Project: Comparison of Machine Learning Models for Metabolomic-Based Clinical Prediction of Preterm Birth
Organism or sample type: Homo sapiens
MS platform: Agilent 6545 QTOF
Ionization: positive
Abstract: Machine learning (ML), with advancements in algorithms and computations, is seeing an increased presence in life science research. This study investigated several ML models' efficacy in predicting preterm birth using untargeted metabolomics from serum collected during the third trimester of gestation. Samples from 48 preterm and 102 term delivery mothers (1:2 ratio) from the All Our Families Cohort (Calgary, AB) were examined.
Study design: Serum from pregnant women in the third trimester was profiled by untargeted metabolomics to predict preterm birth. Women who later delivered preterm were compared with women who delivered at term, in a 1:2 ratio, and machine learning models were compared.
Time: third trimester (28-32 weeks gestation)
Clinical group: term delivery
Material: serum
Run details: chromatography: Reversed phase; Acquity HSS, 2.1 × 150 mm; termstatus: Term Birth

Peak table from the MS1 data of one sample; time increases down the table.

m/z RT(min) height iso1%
367.207 9.65 7.7e2 -
252.126 9.65 7.0e2 -
313.096 9.65 1.2e3 -
548.274 9.65 1.1e3 30
282.623 9.65 1.1e3 31
597.897 9.65 9.9e2 -
541.343 9.65 7.2e2 49
436.798 9.66 1.9e3 -
337.073 9.66 1.1e3 23
315.192 9.66 7.4e2 -
425.213 9.66 2.9e3 20
435.197 9.66 7.1e2 -
578.363 9.67 3.3e3 64
524.273 9.67 2.0e3 -
270.623 9.67 1.4e3 -
576.386 9.67 8.2e2 -
428.284 9.67 8.1e2 50
437.300 9.67 9.4e2 -
598.398 9.67 7.3e2 -
601.378 9.67 7.3e2 -
334.197 9.68 3.7e3 -
293.150 9.68 3.5e3 18
140.068 9.68 3.0e3 -
411.198 9.68 8.4e2 -
572.434 9.69 9.4e2 37
627.297 9.69 3.6e3 -
303.646 9.70 1.3e3 36
621.280 9.70 1.2e3 29
801.986 9.70 5.4e3 83
288.633 9.70 5.0e3 -
558.292 9.70 1.7e3 -
855.563 9.70 1.6e3 44
575.884 9.70 1.4e3 -
294.205 9.70 1.2e3 -
483.246 9.70 1.0e3 -
651.426 9.70 1.0e3 33
281.643 9.70 7.7e2 -
798.977 9.71 2.2e3 81
287.129 9.71 2.1e3 26
548.298 9.71 1.8e3 64
546.794 9.71 1.2e3 94
619.255 9.71 8.4e2 44
835.979 9.71 7.1e2 106
844.474 9.71 6.9e2 115
287.632 9.71 2.2e3 25
604.290 9.71 2.2e3 33
550.302 9.71 1.3e3 63
289.631 9.72 2.0e3 38
289.134 9.72 1.8e3 -
607.400 9.72 1.6e3 36
271.658 9.72 1.1e3 41
563.311 9.72 1.1e3 50
812.540 9.72 1.0e3 -
255.192 9.72 5.3e3 -
200.200 9.72 4.8e3 15
810.977 9.72 9.9e2 85
551.312 9.73 4.3e3 52
560.296 9.73 8.7e2 51
825.985 9.73 7.3e2 110
811.537 9.74 3.3e3 -
813.986 9.74 2.2e3 95
559.294 9.74 9.4e2 -
634.306 9.74 8.9e2 35
563.374 9.74 2.6e3 24
628.297 9.74 1.0e3 28
300.632 9.75 1.4e3 31
519.348 9.75 3.7e3 -
514.393 9.75 9.5e2 -
972.575 9.76 8.4e2 51
651.296 9.76 7.1e2 -
475.323 9.76 5.4e3 22
556.851 9.76 2.6e3 42
470.367 9.76 1.0e3 -
341.207 9.76 8.5e2 -
695.438 9.77 8.3e2 -
140.068 9.77 2.7e3 -
553.871 9.77 1.9e3 52
426.340 9.77 7.3e2 43
314.340 9.78 9.0e2 -
236.221 9.79 1.3e3 -
556.349 9.79 5.0e3 -
219.195 9.79 3.4e3 13
379.171 9.79 1.3e3 -
325.176 9.80 7.0e2 -
533.364 9.81 5.6e3 -
363.176 9.81 1.6e3 -
327.212 9.81 8.7e2 -
636.403 9.81 7.1e2 -
511.249 9.81 4.0e3 23
454.291 9.81 1.9e3 39
528.408 9.81 7.1e2 -
495.254 9.82 8.6e2 -
531.858 9.82 2.3e3 -
149.023 9.82 1.2e3 -
535.338 9.82 1.2e3 -
762.555 9.82 8.0e2 37
414.785 9.83 1.5e3 -
347.160 9.83 1.2e3 -
395.250 9.84 4.9e3 39
347.181 9.84 2.7e3 -
179.588 9.84 9.0e2 -
471.287 9.84 7.6e2 -
767.511 9.85 4.3e3 33
372.346 9.85 4.2e3 22
391.163 9.85 2.8e3 18
202.590 9.85 2.6e3 24
437.192 9.85 2.1e3 26
532.360 9.85 1.4e3 -
415.169 9.85 7.7e2 -
379.207 9.86 3.2e3 21
311.197 9.86 3.0e3 17
295.166 9.86 1.1e3 -
325.197 9.87 2.1e3 -
456.611 9.87 9.8e2 61
411.198 9.87 7.6e2 -
673.422 9.87 1.2e3 72
263.197 9.87 1.2e3 -
508.336 9.88 9.6e2 -
297.146 9.89 9.3e2 -
381.222 9.90 8.2e2 -
580.290 9.90 8.1e2 -
512.825 9.91 4.0e3 -
271.187 9.91 2.1e3 -
510.346 9.91 1.5e3 -
434.224 9.91 8.4e2 32
648.931 9.91 8.1e2 82
333.166 9.93 7.9e2 -
365.191 9.93 8.8e2 -
373.236 9.94 1.5e3 -
501.332 9.94 1.0e3 61
509.845 9.95 2.7e3 21
513.326 9.95 1.4e3 -
651.409 9.96 2.3e3 58
315.194 9.96 1.0e3 -
292.654 9.96 7.1e2 -
489.338 9.96 3.4e3 -
546.354 9.96 2.6e3 28
630.399 9.96 7.7e2 -
142.976 9.97 1.3e3 -
317.207 9.97 9.7e2 -
568.335 9.97 8.5e2 38
421.745 9.97 7.7e2 44
107.967 9.97 7.2e2 -
310.156 9.97 1.5e3 27
215.106 9.97 1.1e3 30
718.528 9.97 8.7e2 -
185.588 9.98 3.4e3 19
629.396 9.98 3.1e3 -
161.096 9.98 1.9e3 -
194.593 9.98 1.9e3 26
370.257 9.98 1.7e3 21
206.101 9.98 1.4e3 31
449.148 9.98 7.6e2 -
294.205 9.98 7.1e2 -
570.355 9.98 1.3e3 40
157.083 9.98 1.3e3 -
393.157 9.98 1.3e3 -
332.220 9.98 1.1e3 -
627.420 9.98 7.9e2 58
487.832 9.99 3.1e3 -
299.160 9.99 1.8e3 -
249.182 9.99 1.7e3 18
479.319 9.99 1.1e3 -
209.117 9.99 9.0e2 -
490.812 10.00 4.3e3 32
101.950 10.00 1.5e3 -
201.975 10.00 6.9e2 -
629.898 10.01 2.0e3 -
626.918 10.01 1.4e3 -
351.212 10.01 1.1e3 22
321.166 10.01 7.0e2 -
423.197 10.01 1.7e3 24
479.820 10.01 7.0e2 -
488.333 10.02 1.6e3 -
476.273 10.03 5.6e3 20
331.187 10.03 4.2e3 20
269.208 10.03 1.2e3 -
246.623 10.04 3.0e3 23
539.317 10.04 2.6e3 -
505.644 10.04 6.9e2 -
674.503 10.04 9.0e2 -
608.386 10.05 1.0e3 -
607.383 10.06 4.3e3 62
505.309 10.06 9.0e2 -
305.207 10.06 8.2e2 -
604.905 10.06 1.5e3 68
359.218 10.06 7.0e2 -
329.208 10.07 4.3e3 18
327.192 10.07 2.1e3 18
523.250 10.07 1.1e3 34
331.222 10.07 8.2e2 -
429.141 10.07 7.3e2 -
467.260 10.08 4.1e3 20
140.068 10.08 2.8e3 -
680.462 10.08 2.0e3 24
279.194 10.08 1.4e3 -
465.819 10.08 2.8e3 44
603.297 10.09 3.0e3 28
595.255 10.09 8.0e2 -
297.146 10.10 3.8e3 38
808.474 10.10 1.1e3 -
523.297 10.10 1.0e3 40
457.305 10.10 1.0e3 -
522.795 10.10 9.5e2 44
459.246 10.10 9.1e2 -
799.979 10.10 8.9e2 45
524.298 10.11 2.5e3 49
762.978 10.11 2.1e3 83
298.144 10.11 1.8e3 -
276.633 10.11 1.7e3 33
534.292 10.11 1.4e3 53
296.145 10.11 1.2e3 35
597.280 10.11 1.1e3 -
580.290 10.12 2.1e3 -
526.301 10.12 1.3e3 47
269.643 10.12 7.9e2 -
800.481 10.12 7.8e2 -
913.604 10.12 1.5e3 44
808.976 10.12 8.3e2 -
280.170 10.12 7.1e2 -
540.318 10.13 1.8e3 49
295.643 10.13 1.3e3 -
962.591 10.13 7.8e2 61
790.993 10.13 1.2e3 91
301.640 10.13 8.8e2 -
292.654 10.14 3.3e3 -
214.216 10.14 1.0e3 -
582.892 10.14 2.0e3 26
445.311 10.14 1.0e3 -
585.370 10.16 5.1e3 50
298.176 10.16 2.2e3 14
98.984 10.16 2.0e3 -
869.578 10.16 1.7e3 -
583.394 10.16 1.1e3 -
293.156 10.16 9.2e2 -
490.634 10.16 7.1e2 -
267.171 10.17 4.0e3 -
312.228 10.17 7.1e2 -
140.068 10.18 2.6e3 -
476.293 10.19 8.6e2 -
365.265 10.19 8.3e2 -
870.581 10.19 7.4e2 -
605.326 10.19 7.6e2 -
635.432 10.20 5.6e3 -
443.806 10.20 2.2e3 54
702.443 10.20 9.4e2 77
475.959 10.21 9.7e2 -
341.207 10.21 8.5e2 -
435.293 10.21 1.0e3 -
365.192 10.22 4.0e3 17
636.435 10.22 1.6e3 21
447.286 10.22 1.0e3 -
525.265 10.22 8.8e2 29
630.476 10.22 8.0e2 -
544.336 10.23 3.7e3 22
561.381 10.23 1.5e3 -
377.192 10.23 1.2e3 -
349.161 10.23 1.0e3 -
321.240 10.23 9.6e2 -
280.654 10.24 2.7e3 31
552.364 10.24 8.8e2 57
319.223 10.25 3.1e3 21
461.283 10.25 1.0e3 -
563.859 10.26 4.0e3 -
560.879 10.27 2.3e3 -
680.431 10.28 1.4e3 78
422.294 10.28 8.5e2 -
461.618 10.28 7.5e2 -
101.950 10.29 1.3e3 -
530.353 10.29 1.0e3 -
677.952 10.29 7.0e2 82
825.552 10.30 2.5e3 39
709.468 10.30 7.5e2 42
204.138 10.31 3.1e3 15
539.367 10.31 1.7e3 38
243.135 10.31 9.2e2 -
214.216 10.31 7.0e2 -
421.793 10.32 1.7e3 15
203.599 10.32 1.2e3 -
345.166 10.32 1.0e3 -
611.302 10.32 8.2e2 -
281.210 10.32 7.0e2 -
372.273 10.32 1.3e3 -
413.279 10.32 7.6e2 49
293.207 10.33 9.9e2 -
538.866 10.33 3.0e3 -
658.417 10.33 2.3e3 -
665.441 10.34 1.3e3 34
502.288 10.35 1.5e3 28
259.630 10.35 1.3e3 33
655.939 10.35 1.0e3 -
591.406 10.35 3.7e3 29
621.415 10.36 2.4e3 28
658.919 10.36 1.6e3 41
539.332 10.36 7.8e2 -
438.296 10.37 2.4e3 20
178.088 10.37 1.7e3 23
425.277 10.37 9.0e2 -
577.391 10.38 3.4e3 34
333.166 10.38 9.9e2 -
194.593 10.38 4.7e3 24
399.174 10.38 1.4e3 29
572.435 10.38 9.4e2 -
203.579 10.38 7.0e2 -
519.833 10.39 4.0e3 -
224.093 10.39 7.0e2 -
416.164 10.39 9.1e2 -
354.263 10.39 7.4e2 -
533.364 10.40 5.6e3 23
402.258 10.40 3.4e3 46
249.184 10.40 1.7e3 22
367.244 10.40 7.7e2 -
513.340 10.41 1.4e3 28
528.409 10.41 1.3e3 30
365.134 10.41 8.5e2 -
531.351 10.41 4.1e3 24
548.378 10.41 3.7e3 25
285.152 10.41 2.3e3 32
285.202 10.41 1.1e3 -
569.299 10.41 9.4e2 31
634.427 10.41 8.5e2 -
294.140 10.41 7.3e2 -
516.853 10.42 3.0e3 54
484.382 10.42 1.9e3 25
576.408 10.42 1.5e3 -
434.753 10.42 8.5e2 46
575.316 10.42 7.8e2 32
781.526 10.43 3.5e3 -
513.244 10.43 1.2e3 -
606.306 10.43 1.0e3 -
104.106 10.43 2.6e3 -
288.640 10.43 7.8e2 -
289.640 10.44 3.0e3 33
520.334 10.44 1.5e3 18
636.404 10.44 3.2e3 63
140.068 10.44 2.7e3 -
508.338 10.44 1.3e3 44
612.322 10.44 1.3e3 26
782.529 10.44 1.2e3 -
263.197 10.44 1.0e3 -
629.312 10.44 9.7e2 -
550.315 10.44 7.3e2 51
440.356 10.45 1.6e3 -
247.226 10.45 1.3e3 -
290.639 10.45 1.2e3 34
291.252 10.45 9.9e2 -
623.299 10.45 1.2e3 30
396.330 10.45 1.2e3 -
308.278 10.45 9.4e2 -
281.657 10.45 8.1e2 -
336.310 10.45 7.9e2 -
482.358 10.46 2.4e3 27
317.207 10.46 1.1e3 -
533.148 10.46 1.0e3 -
451.228 10.46 1.0e3 -
277.213 10.46 7.1e2 -
502.325 10.46 7.1e2 -
331.223 10.46 4.8e3 18
299.196 10.46 7.1e2 -
480.343 10.47 1.6e3 -
352.304 10.47 9.0e2 -
633.926 10.48 1.3e3 -
509.981 10.48 8.3e2 84
327.191 10.48 7.2e2 -
335.278 10.48 7.1e2 -
612.415 10.49 1.0e3 -
545.378 10.49 1.7e3 33
353.228 10.49 1.1e3 25
476.320 10.50 4.8e3 21
161.096 10.50 4.3e3 12
459.293 10.50 3.7e3 25
203.106 10.50 1.8e3 -
504.345 10.50 1.7e3 -
498.321 10.50 1.4e3 -
503.257 10.50 9.8e2 -
259.063 10.50 9.6e2 -
300.089 10.50 8.7e2 -
497.241 10.50 8.6e2 -
175.111 10.50 7.5e2 -
318.062 10.50 7.0e2 -
367.147 10.51 8.7e2 -
361.131 10.51 6.9e2 -
575.332 10.51 3.8e3 32
494.840 10.51 3.4e3 -
249.124 10.51 2.0e3 24
199.093 10.51 1.8e3 26
277.179 10.51 1.7e3 24
57.069 10.51 1.4e3 -
178.580 10.51 8.1e2 -
315.135 10.52 4.9e3 14
497.819 10.53 4.4e3 9
614.391 10.54 4.1e3 67
495.341 10.54 1.6e3 -
611.913 10.54 1.8e3 24
486.326 10.54 1.0e3 66
737.500 10.55 4.1e3 -
547.379 10.55 1.9e3 -
495.306 10.55 9.8e2 74
254.247 10.55 7.2e2 -
380.244 10.56 1.1e3 -
